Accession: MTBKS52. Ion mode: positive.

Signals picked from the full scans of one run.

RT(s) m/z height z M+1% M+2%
972 632.622 4.5e1 - - -
972 581.591 3.7e1 - - -
972 182.965 2.7e1 - - -
972 642.602 2.7e1 - - -
973 540.553 4.4e1 - - -
973 660.647 3.7e1 - - -
973 609.607 3.1e1 - - -
973 650.661 3.1e1 - - -
973 688.681 2.4e1 - - -
973 684.666 2.2e1 - - -
973 589.550 2.1e1 - - -
973 301.152 1.1e1 - - -
973 545.488 1.1e1 - - -
973 580.586 5.5e1 - - -
973 579.566 2.8e1 - - -
973 607.603 2.8e1 - - -
973 561.514 2.2e1 - - -
973 171.149 1.5e1 - - -
974 406.342 2.7e1 - - -
974 558.491 2.2e1 - - -
974 604.594 5.0e1 - - -
974 562.536 4.2e1 - - -
974 542.573 1.8e1 - - -
974 563.547 1.5e1 - - -
975 539.543 2.5e1 - - -
975 182.969 2.2e1 - - -
975 636.175 2.1e1 - - -
975 691.692 1.8e1 - - -
975 615.576 1.8e1 - - -
975 575.540 1.7e1 - - -
975 556.478 1.0e1 - - -
975 628.207 6.0e1 - - -
975 635.164 5.8e1 - - -
975 610.625 4.1e1 - - -
975 629.200 3.9e1 - - -
975 141.983 2.7e1 - - -
975 643.216 2.4e1 - - -
975 556.592 2.3e1 - - -
975 607.613 2.2e1 - - -
976 608.618 5.6e1 - - -
976 642.225 5.1e1 - - -
976 648.648 4.5e1 - - -
976 674.668 2.9e1 - - -
976 537.521 2.4e1 - - -
976 535.503 1.9e1 - - -
976 541.566 1.8e1 - - -
976 112.519 1.5e1 - - -
976 568.583 4.9e1 - - -
976 646.639 4.1e1 - - -
976 596.609 3.8e1 - - -
976 628.589 2.3e1 - - -
976 506.468 2.1e1 - - -
976 284.918 1.4e1 - - -
977 590.580 3.9e1 - - -
977 650.655 3.3e1 - - -
977 546.499 2.9e1 - - -
977 617.586 2.4e1 - - -
977 560.530 2.3e1 - - -
977 112.091 2.3e1 - - -
977 498.512 2.1e1 - - -
977 532.498 2.0e1 - - -
977 145.961 1.7e1 - - -
977 149.029 1.3e1 - - -
977 718.720 1.2e1 - - -
977 552.546 5.8e1 - - -
977 604.578 5.1e1 - - -
977 146.985 4.2e1 - - -
977 536.517 3.5e1 - - -
977 273.172 2.9e1 - - -
977 633.615 2.2e1 - - -
977 559.520 1.5e1 - - -
977 693.691 1.1e1 - - -
978 510.509 3.4e1 - - -
978 534.505 3.2e1 - - -
978 678.704 2.7e1 - - -
978 508.492 2.4e1 - - -
978 500.527 1.0e1 - - -
978 578.573 5.5e1 - - -
978 136.022 3.1e1 - - -
978 186.990 2.4e1 - - -
978 680.712 1.7e1 - - -
978 598.517 1.3e1 - - -
978 102.098 1.0e1 - - -
979 632.618 4.0e1 - - -
979 579.586 2.7e1 - - -
979 619.613 2.4e1 - - -
979 659.628 2.0e1 - - -
979 103.959 3.2e1 - - -
979 512.527 2.4e1 - - -
979 182.964 1.9e1 - - -
979 391.292 1.8e1 - - -
979 691.704 1.0e1 - - -
979 479.433 1.0e1 - - -
980 624.644 3.5e1 - - -
980 577.551 2.9e1 - - -
980 511.521 2.1e1 - - -
980 223.993 1.6e1 - - -
980 697.657 1.2e1 - - -
980 634.622 5.7e1 - - -
980 566.579 5.4e1 - - -
